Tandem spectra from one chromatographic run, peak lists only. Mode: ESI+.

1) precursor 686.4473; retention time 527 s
109.1036 [56]
112.8947 [74]
175.1400 [79]
348.7420 [74]
384.1448 [50]
422.2969 [68]
483.3604 [41]
492.8063 [76]
527.1666 [62]
560.4987 [59]
665.4454 [88]
666.4693 [59]
684.6334 [100]

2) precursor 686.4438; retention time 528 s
145.0947 [13]
171.0073 [13]
188.1169 [13]
221.1344 [16]
255.2332 [17]
365.1515 [15]
420.9738 [15]
540.7600 [13]
642.9534 [13]
654.3718 [13]
665.4187 [13]
665.4625 [13]
666.4506 [20]
683.9993 [13]
684.4882 [23]
684.6157 [14]
686.4369 [100]

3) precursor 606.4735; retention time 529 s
115.1134 [9]
162.1300 [4]
173.1516 [9]
175.1346 [6]
177.1135 [4]
231.1980 [10]
232.1968 [4]
233.1945 [4]
249.1424 [4]
269.7180 [7]
272.1904 [4]
289.2362 [6]
298.7326 [8]
310.2266 [4]
330.2296 [5]
347.2729 [4]
371.9415 [5]
389.2862 [5]
429.2748 [4]
485.3823 [5]
508.3026 [5]
524.4443 [6]
529.4029 [12]
544.4094 [4]
547.3683 [4]
563.8923 [4]
597.9577 [23]
598.4517 [12]
598.9526 [16]
600.4318 [8]
601.2552 [4]
602.0843 [4]
603.3889 [5]
604.3256 [4]
604.5259 [4]
606.4653 [100]

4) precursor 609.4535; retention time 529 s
113.0257 [5]
115.1098 [5]
117.0897 [7]
173.1499 [14]
231.1928 [6]
232.1965 [5]
233.1717 [6]
270.2240 [5]
272.2002 [5]
289.2328 [7]
301.2198 [5]
309.2503 [6]
356.7812 [8]
384.3515 [5]
424.3255 [6]
444.3537 [5]
485.3810 [10]
521.2214 [5]
529.4054 [8]
530.4119 [7]
572.6031 [4]
597.9523 [33]
598.4547 [15]
598.9565 [8]
600.4311 [10]
601.4294 [7]
605.7780 [6]
606.4659 [71]
606.9688 [63]
607.4676 [44]
609.4451 [100]

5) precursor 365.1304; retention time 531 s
112.0892 [3]
119.0823 [3]
162.0162 [3]
208.8974 [3]
215.1824 [3]
243.1042 [3]
365.1351 [100]

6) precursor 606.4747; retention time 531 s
115.1103 [4]
117.0906 [4]
173.1520 [8]
174.1546 [2]
175.1331 [2]
176.1344 [1]
214.1555 [1]
231.1960 [4]
232.1963 [1]
233.1730 [3]
251.1764 [2]
269.7178 [3]
289.2336 [2]
298.7376 [4]
299.2433 [1]
301.2173 [1]
311.2105 [1]
327.7596 [3]
356.7860 [1]
369.2644 [1]
443.8363 [1]
507.4369 [1]
524.4499 [4]
525.4534 [1]
526.4548 [1]
529.4051 [8]
597.9532 [24]
598.4562 [14]
598.9543 [8]
599.4536 [2]
600.4330 [6]
600.9333 [5]
603.4489 [1]
606.4676 [100]

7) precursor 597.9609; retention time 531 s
115.1118 [60]
116.1130 [13]
117.0908 [24]
157.1191 [14]
173.1519 [67]
174.1547 [24]
175.1360 [14]
231.1953 [42]
233.1681 [33]
260.2344 [13]
269.7168 [32]
270.2168 [27]
272.1971 [27]
289.2348 [20]
298.7426 [35]
299.2461 [12]
299.7415 [14]
300.2374 [13]
301.7185 [14]
309.2297 [16]
327.7636 [13]
328.2601 [24]
329.1902 [13]
330.7409 [22]
347.2676 [16]
357.2924 [11]
386.3032 [22]
388.2751 [16]
405.3174 [19]
417.7944 [12]
469.2483 [11]
512.8719 [12]
570.4316 [11]
595.4442 [11]
597.9562 [100]

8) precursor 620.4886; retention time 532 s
173.1555 [14]
175.1320 [9]
219.9801 [9]
231.1920 [11]
259.9201 [10]
273.1261 [8]
274.0666 [8]
298.2700 [8]
305.2428 [9]
329.1900 [8]
332.2198 [8]
376.8889 [8]
392.9785 [9]
431.2545 [8]
445.8262 [9]
463.3578 [8]
534.9368 [8]
597.9791 [8]
598.4410 [8]
608.9484 [11]
609.9202 [8]
611.9915 [8]
612.4651 [12]
612.9662 [8]
616.9313 [14]
617.3978 [7]
617.4362 [22]
617.7720 [8]
617.9078 [18]
617.9413 [9]
618.3429 [7]
620.4835 [100]

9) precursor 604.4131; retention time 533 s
115.1108 [47]
117.0902 [35]
173.1521 [100]
174.1552 [12]
175.1324 [31]
203.1625 [15]
212.1738 [9]
214.1538 [17]
231.1943 [81]
232.1927 [9]
233.1729 [43]
241.1985 [15]
243.1753 [19]
269.7175 [49]
270.2238 [16]
272.1915 [10]
289.2362 [41]
290.2383 [9]
291.2154 [15]
298.7360 [37]
327.7586 [10]
347.2766 [43]
349.2545 [9]
365.2900 [13]
368.2686 [9]
405.3188 [29]
422.3451 [10]
424.3205 [9]
463.3626 [12]
480.3864 [10]
507.4240 [8]
524.4580 [9]
540.4123 [10]
597.9543 [33]
598.4540 [14]
599.4500 [10]

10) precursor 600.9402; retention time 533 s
101.0961 [9]
115.1104 [49]
116.1125 [9]
117.0897 [19]
159.1357 [13]
173.1526 [100]
174.1551 [21]
175.1302 [18]
185.1358 [9]
214.1547 [22]
231.1967 [43]
233.1756 [18]
234.1773 [11]
241.1983 [10]
243.1743 [24]
269.7138 [42]
270.2175 [26]
270.7240 [11]
272.1914 [12]
289.2350 [15]
291.2122 [15]
298.7369 [41]
299.2385 [20]
301.2210 [12]
308.2407 [11]
327.7594 [11]
328.2651 [9]
347.2753 [15]
385.8014 [12]
405.3152 [14]
407.3086 [11]
524.4476 [10]
597.9554 [65]
598.4523 [76]
598.9576 [62]
600.9317 [35]

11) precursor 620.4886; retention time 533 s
115.1118 [86]
117.0859 [41]
149.1313 [35]
173.1475 [60]
203.1698 [40]
208.9403 [40]
231.1994 [30]
233.1792 [41]
289.9235 [30]
313.2614 [40]
366.9050 [41]
371.3704 [30]
395.3585 [32]
458.3724 [37]
559.9005 [41]
569.3062 [44]
594.7451 [32]
598.4552 [51]
600.4482 [52]
608.9180 [35]
609.4388 [30]
611.9617 [94]
612.2938 [37]
612.4863 [33]
612.9633 [32]
616.9277 [98]
617.3072 [38]
617.4463 [100]
617.7617 [32]
617.9329 [94]
618.4135 [46]
618.4648 [60]

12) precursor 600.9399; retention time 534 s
101.0968 [17]
115.1093 [47]
117.0895 [22]
173.1523 [83]
174.1585 [14]
175.1328 [17]
185.1349 [11]
214.1546 [12]
231.1941 [39]
232.1908 [18]
233.1732 [26]
241.1986 [21]
243.1746 [22]
269.7176 [38]
270.2217 [16]
270.7164 [11]
272.1949 [18]
272.6951 [10]
289.2337 [12]
291.2209 [14]
298.7408 [33]
299.2419 [37]
301.2139 [17]
301.7223 [10]
320.2479 [9]
327.7646 [10]
330.2297 [11]
336.7674 [11]
349.2576 [13]
356.7762 [24]
359.2611 [16]
405.3227 [29]
597.9514 [75]
598.4567 [100]
598.9559 [57]
600.9310 [25]

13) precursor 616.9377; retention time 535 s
173.1519 [36]
173.1774 [12]
213.0934 [12]
277.9178 [19]
282.2567 [12]
283.1626 [12]
283.2620 [11]
298.7269 [12]
309.2744 [11]
344.2195 [14]
347.2694 [12]
354.7601 [12]
363.1334 [14]
366.1423 [12]
371.0489 [12]
447.8729 [12]
454.7490 [12]
455.8138 [12]
458.3599 [17]
497.7706 [12]
597.9530 [14]
598.4702 [12]
601.0021 [14]
603.4464 [14]
608.4203 [14]
608.9240 [22]
609.4331 [26]
611.9630 [19]
613.4525 [12]
614.0222 [12]
614.4849 [12]
614.8254 [12]
616.9296 [100]

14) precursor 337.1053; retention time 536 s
129.9889 [3]
250.1510 [3]
285.1400 [3]
335.1818 [3]
337.1035 [100]

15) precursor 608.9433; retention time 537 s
115.1097 [13]
117.0884 [3]
173.1524 [15]
174.1558 [3]
175.1323 [3]
214.1544 [3]
231.1936 [7]
232.1961 [2]
233.1731 [4]
269.7183 [7]
272.1958 [2]
289.2341 [3]
298.7384 [5]
299.2377 [2]
301.2198 [4]
311.2240 [2]
327.7599 [3]
330.2354 [2]
347.2816 [2]
597.9532 [25]
598.4548 [19]
598.9569 [9]
599.4515 [3]
600.4316 [8]
600.9339 [5]
601.4381 [5]
606.4675 [75]
606.9693 [78]
608.9453 [100]

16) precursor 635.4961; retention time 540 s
115.1066 [16]
116.1070 [9]
117.0947 [9]
129.9889 [9]
173.1529 [15]
174.1589 [15]
214.1483 [12]
221.1109 [9]
261.7053 [9]
270.2293 [18]
299.2391 [9]
299.9273 [10]
309.2225 [11]
317.1990 [9]
319.1459 [10]
337.2541 [10]
365.3911 [9]
405.3074 [9]
452.8431 [10]
463.2722 [10]
463.3921 [10]
470.7395 [10]
491.3331 [9]
531.0446 [9]
614.4656 [9]
617.7325 [10]
626.9749 [28]
627.4850 [15]
627.9747 [16]
628.4617 [16]
629.7386 [11]
629.9550 [13]
633.1259 [10]
633.4428 [9]
633.5161 [10]
635.4897 [100]

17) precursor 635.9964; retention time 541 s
115.1118 [12]
116.0835 [4]
117.0894 [8]
118.0971 [5]
125.0921 [5]
173.1523 [13]
175.1277 [11]
177.0898 [5]
232.1915 [8]
243.1728 [4]
250.1991 [5]
270.2260 [5]
272.1906 [4]
278.2660 [5]
289.2302 [5]
293.2031 [5]
298.7475 [9]
371.2444 [5]
389.2394 [5]
443.0809 [5]
487.3135 [4]
568.9319 [5]
626.5895 [4]
626.9701 [17]
627.4783 [11]
627.9821 [8]
629.4581 [11]
630.8469 [4]
635.9924 [100]

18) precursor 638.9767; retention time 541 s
115.1107 [21]
118.0980 [8]
159.1366 [8]
173.1546 [18]
190.9032 [7]
231.1989 [7]
241.2015 [8]
243.1778 [9]
272.1947 [8]
273.1952 [7]
328.2565 [10]
336.7723 [8]
427.3043 [8]
441.9517 [8]
444.3582 [8]
626.9803 [24]
627.4707 [12]
627.9769 [12]
629.4527 [15]
630.4324 [7]
634.4674 [8]
635.3842 [7]
635.4896 [100]
635.9875 [62]
636.4885 [31]
636.9880 [17]

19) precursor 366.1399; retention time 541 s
105.0305 [12]
141.1088 [12]
155.0624 [10]
162.9184 [11]
187.0225 [10]
233.2280 [10]
275.2100 [12]
284.8278 [11]
324.3383 [10]
347.2991 [11]
366.1374 [100]

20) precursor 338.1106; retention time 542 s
109.0828 [21]
159.1115 [24]
185.8931 [19]
251.1677 [24]
338.1081 [100]

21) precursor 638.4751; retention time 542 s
115.1107 [10]
117.0918 [10]
173.1525 [21]
174.1560 [3]
175.1337 [6]
231.1938 [6]
233.1703 [9]
241.2026 [5]
269.7136 [6]
272.1933 [6]
300.2269 [3]
301.2081 [5]
301.7252 [3]
327.7573 [6]
328.2564 [4]
371.2365 [5]
487.3203 [5]
561.4072 [3]
626.9741 [19]
627.4763 [19]
627.9858 [5]
628.4713 [4]
629.4485 [12]
629.9545 [6]
630.4431 [4]
635.4869 [100]
635.9888 [81]
636.4919 [31]
638.4668 [77]

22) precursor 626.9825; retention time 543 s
115.1105 [18]
117.0891 [30]
118.0948 [11]
173.1520 [32]
174.1584 [10]
212.2495 [14]
214.1577 [12]
231.1949 [41]
232.1911 [10]
233.1705 [30]
241.1984 [11]
261.2036 [10]
269.7194 [31]
270.2219 [11]
272.1866 [13]
289.2309 [18]
291.2195 [17]
292.2130 [10]
298.7377 [39]
299.2421 [10]
307.7373 [12]
319.7995 [11]
327.7513 [18]
328.2582 [10]
357.2942 [11]
359.2526 [22]
376.8694 [10]
385.7988 [10]
429.2781 [12]
446.8171 [10]
474.8633 [10]
499.2217 [12]
504.1826 [10]
597.9397 [10]
623.8149 [11]
626.9754 [100]

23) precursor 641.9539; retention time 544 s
115.1124 [5]
117.0923 [5]
173.1517 [4]
174.1554 [3]
233.1701 [3]
243.1732 [6]
244.1621 [3]
272.6968 [4]
301.2144 [3]
301.7132 [3]
330.7499 [3]
331.2382 [3]
359.7652 [3]
427.3095 [3]
428.3102 [3]
429.2935 [3]
477.3446 [3]
519.3483 [3]
525.3690 [3]
545.3745 [3]
617.4108 [3]
629.9497 [8]
630.0475 [3]
630.4504 [6]
630.9521 [7]
633.0453 [3]
637.9653 [14]
638.4662 [74]
638.9708 [57]
639.4697 [20]
639.9688 [8]
640.4424 [100]
641.9446 [14]

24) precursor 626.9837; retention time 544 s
115.1109 [23]
117.0903 [11]
159.1385 [11]
173.1524 [55]
174.1586 [11]
231.1927 [29]
232.2003 [6]
233.1720 [13]
241.1953 [8]
243.1793 [10]
269.7165 [18]
270.2167 [6]
271.2173 [4]
272.1960 [17]
290.2273 [6]
291.2153 [5]
298.7386 [31]
299.2422 [6]
301.2164 [6]
327.7599 [12]
328.2596 [6]
328.7592 [6]
330.2391 [11]
347.2785 [8]
356.7784 [6]
357.2813 [6]
367.2748 [5]
385.7993 [6]
388.2792 [5]
405.3202 [8]
414.8226 [5]
463.3494 [5]
485.3362 [5]
624.0875 [4]
625.4636 [4]
626.9767 [100]

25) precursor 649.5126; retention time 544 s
107.9656 [14]
116.0771 [12]
117.0901 [12]
157.1207 [13]
173.1537 [28]
174.1586 [10]
183.2085 [11]
195.0627 [11]
197.0224 [11]
203.0680 [13]
231.1982 [11]
231.2405 [14]
271.1321 [12]
291.8871 [11]
309.0233 [11]
332.8845 [13]
337.1031 [45]
338.1053 [40]
379.7828 [12]
403.2448 [11]
445.8474 [11]
454.8085 [14]
461.8399 [11]
481.8647 [11]
627.9888 [15]
638.4319 [12]
639.4556 [11]
640.9987 [10]
642.0721 [11]
645.8611 [11]
645.9505 [28]
646.4574 [100]
646.9578 [26]
647.4547 [14]
647.9723 [20]

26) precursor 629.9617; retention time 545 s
115.1107 [37]
116.1128 [16]
117.0889 [15]
173.1517 [100]
174.1568 [14]
175.1359 [13]
214.1494 [15]
231.1927 [32]
232.2029 [21]
233.1720 [14]
262.2106 [14]
269.7168 [69]
270.2209 [20]
272.1965 [22]
289.2340 [17]
298.7409 [31]
299.2531 [10]
301.2187 [35]
307.2491 [11]
328.7700 [10]
330.7399 [11]
347.2784 [19]
349.2642 [11]
357.2798 [14]
405.3152 [10]
429.2852 [10]
443.8555 [14]
445.3098 [10]
487.3135 [13]
543.3733 [11]
626.9768 [60]
627.4774 [74]
627.9764 [29]

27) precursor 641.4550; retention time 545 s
115.1085 [5]
173.1527 [8]
185.1304 [3]
214.1539 [4]
231.1928 [5]
243.1773 [3]
272.1882 [5]
272.6959 [2]
330.2351 [3]
359.2547 [3]
369.2565 [3]
389.2460 [2]
429.2810 [4]
629.4515 [5]
629.9550 [10]
637.9661 [100]
638.3935 [2]
638.4698 [89]
638.5574 [2]
638.9707 [44]
639.4717 [16]
641.4492 [31]

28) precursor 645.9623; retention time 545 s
97.1050 [60]
117.0867 [36]
141.1206 [55]
173.1493 [45]
209.0779 [55]
215.1416 [50]
289.2397 [45]
309.2820 [93]
310.1078 [50]
313.7667 [57]
337.0461 [48]
337.1124 [40]
347.7847 [48]
367.2672 [50]
368.2547 [45]
477.7579 [57]
478.8189 [48]
520.3416 [48]
521.2172 [50]
537.3354 [48]
564.9177 [50]
637.4354 [50]
640.9798 [45]
642.0117 [48]
642.4571 [100]
642.5104 [60]
642.7574 [50]
642.9548 [43]
643.0246 [45]
643.4202 [57]

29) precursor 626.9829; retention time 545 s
115.0750 [5]
115.1112 [39]
117.0896 [21]
173.1526 [54]
174.1507 [6]
175.1320 [11]
214.1513 [11]
231.1947 [20]
233.1741 [21]
241.1969 [8]
243.1727 [7]
251.1764 [5]
269.7169 [39]
270.2208 [13]
272.1908 [16]
272.6988 [13]
289.2369 [9]
291.2154 [7]
298.7377 [14]
299.7467 [6]
301.2220 [12]
327.7601 [9]
328.7601 [6]
330.2415 [11]
330.7428 [5]
347.2740 [12]
356.7789 [6]
357.2849 [8]
386.2996 [8]
388.2834 [7]
405.3066 [8]
427.3073 [6]
485.3270 [5]
487.3208 [6]
598.4568 [5]
626.9746 [100]

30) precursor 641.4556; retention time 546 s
115.1115 [6]
173.1514 [7]
174.1539 [2]
214.1513 [3]
231.1930 [2]
272.1958 [4]
272.7014 [6]
330.2440 [3]
601.4250 [2]
629.4539 [6]
629.9568 [8]
630.4504 [4]
630.9517 [3]
637.9662 [77]
638.4669 [100]
638.9705 [59]
639.4722 [17]
641.4491 [25]

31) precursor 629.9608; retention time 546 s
115.1101 [26]
117.0889 [35]
173.1524 [61]
174.1535 [13]
175.1293 [11]
214.1540 [26]
231.1950 [23]
232.1926 [12]
233.1754 [20]
241.1953 [10]
243.1751 [35]
252.1831 [8]
269.7169 [13]
270.2194 [13]
272.1964 [17]
289.2414 [10]
298.7372 [22]
299.2365 [12]
301.7192 [9]
327.7593 [29]
330.2304 [11]
347.2702 [12]
356.7830 [16]
358.2736 [9]
365.2896 [9]
367.2740 [9]
388.2827 [9]
388.7804 [17]
405.3174 [18]
545.3689 [13]
561.3848 [9]
626.9753 [100]
627.4731 [91]
627.9754 [39]
628.0830 [10]
629.9653 [25]

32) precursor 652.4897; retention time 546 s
109.0993 [6]
115.1108 [6]
157.1214 [5]
173.1560 [11]
177.1399 [8]
209.1502 [5]
227.1919 [7]
279.2351 [5]
281.1920 [5]
284.2273 [6]
289.2300 [8]
290.2148 [6]
327.2089 [6]
337.1033 [23]
338.1107 [6]
339.1186 [6]
355.2356 [7]
379.9519 [5]
409.2473 [6]
482.8249 [7]
534.3895 [7]
608.7421 [6]
626.9838 [8]
627.4720 [6]
640.9927 [22]
642.0010 [6]
642.4778 [6]
648.9298 [11]
649.4191 [11]
649.5014 [100]
650.0019 [91]
650.4109 [5]
650.5050 [68]
652.4883 [30]

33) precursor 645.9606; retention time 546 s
117.0881 [27]
155.0672 [15]
173.1537 [30]
173.2139 [20]
209.0869 [23]
221.0605 [27]
223.0990 [19]
231.1991 [16]
233.1690 [20]
245.1698 [17]
280.1960 [24]
281.2387 [19]
312.7635 [16]
337.1055 [31]
347.1420 [21]
400.3154 [15]
407.3150 [16]
423.1918 [15]
497.3510 [20]
563.5241 [16]
637.4578 [16]
637.9578 [16]
638.4294 [16]
641.4470 [15]
641.9493 [48]
642.4604 [60]
642.9716 [17]
643.1955 [15]
643.7502 [16]
643.9722 [16]
645.9564 [100]

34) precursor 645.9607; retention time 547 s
117.0514 [40]
117.0935 [44]
173.1522 [38]
189.1790 [44]
203.1725 [48]
219.2256 [40]
237.0710 [38]
253.0772 [35]
271.1219 [37]
284.8073 [42]
328.7425 [40]
365.1247 [37]
370.7957 [48]
449.8141 [48]
474.1744 [46]
544.4924 [37]
626.9611 [44]
627.4771 [37]
637.4313 [37]
638.4641 [48]
640.9907 [100]
641.9597 [79]
642.4426 [73]
642.4851 [46]
642.9648 [54]
643.4017 [56]
643.5430 [37]
643.7924 [37]

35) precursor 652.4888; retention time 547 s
115.0851 [9]
115.1086 [15]
157.1064 [10]
164.9163 [8]
209.1557 [9]
215.0887 [9]
232.1965 [8]
253.0677 [9]
302.2141 [10]
309.1277 [9]
312.7492 [9]
313.0904 [9]
313.2522 [10]
337.1052 [30]
338.1102 [8]
369.2812 [11]
401.1429 [9]
559.3969 [9]
563.3726 [9]
587.4315 [8]
626.9777 [9]
627.4758 [9]
629.4406 [10]
640.9810 [16]
641.4365 [8]
641.4932 [17]
648.4395 [9]
648.9316 [16]
649.1028 [9]
649.1434 [10]
649.4335 [27]
649.5001 [100]
649.8071 [9]
650.0061 [76]
650.5085 [57]
652.4837 [41]

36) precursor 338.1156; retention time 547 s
180.1105 [100]

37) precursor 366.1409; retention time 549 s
107.9643 [15]
129.9866 [13]
139.9115 [14]
145.9605 [14]
190.9059 [13]
243.0977 [20]
244.1095 [14]
366.1397 [100]

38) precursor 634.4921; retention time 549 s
115.1103 [22]
117.0905 [25]
118.0941 [8]
173.1526 [70]
174.1549 [10]
175.1343 [21]
176.1352 [12]
231.1957 [29]
233.1744 [16]
250.1980 [9]
269.7169 [16]
289.2370 [14]
311.2129 [11]
327.7569 [12]
356.7789 [11]
357.2809 [10]
385.7949 [10]
389.2431 [14]
445.3146 [10]
487.3265 [8]
626.9742 [100]
627.4791 [77]
627.9799 [13]
628.4837 [15]
629.4561 [10]
629.9509 [15]
632.4713 [10]

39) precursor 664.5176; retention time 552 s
93.0710 [5]
115.1153 [13]
117.0929 [11]
149.0200 [4]
173.2039 [5]
177.1377 [4]
233.1785 [5]
243.9392 [5]
255.2301 [4]
259.9157 [5]
269.7267 [4]
289.2334 [4]
321.1778 [5]
327.7529 [5]
337.1043 [4]
345.1984 [5]
353.2046 [4]
393.1803 [4]
429.0864 [4]
464.0822 [4]
582.8981 [4]
600.4476 [5]
616.8989 [6]
631.8320 [4]
634.1680 [4]
656.4902 [8]
657.5049 [4]
659.9747 [4]
661.4238 [4]
661.4751 [9]
661.5890 [6]
661.7533 [5]
661.7891 [5]
662.7408 [9]
662.9916 [5]
664.5101 [100]

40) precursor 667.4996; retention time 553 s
115.1119 [20]
117.0895 [18]
173.1501 [23]
173.1699 [9]
175.9569 [9]
185.1352 [10]
231.1929 [12]
233.1829 [20]
250.2048 [9]
269.7133 [12]
269.7430 [12]
270.2232 [8]
291.2127 [8]
298.7343 [10]
299.2465 [9]
306.1159 [10]
311.2226 [9]
354.8431 [8]
365.1314 [10]
385.8037 [10]
405.3202 [10]
415.3481 [8]
427.3050 [13]
445.3123 [9]
500.8102 [9]
655.9985 [15]
656.4952 [15]
656.9877 [10]
657.5036 [15]
658.4851 [9]
664.5115 [92]
665.0161 [100]
665.2166 [12]
665.4125 [9]
665.5126 [60]
667.4903 [83]

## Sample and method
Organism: Homo sapiens
Instrument: maXis
Preparation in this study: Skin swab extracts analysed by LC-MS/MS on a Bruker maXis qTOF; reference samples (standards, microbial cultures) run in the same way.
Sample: material: skin swab
Dataset: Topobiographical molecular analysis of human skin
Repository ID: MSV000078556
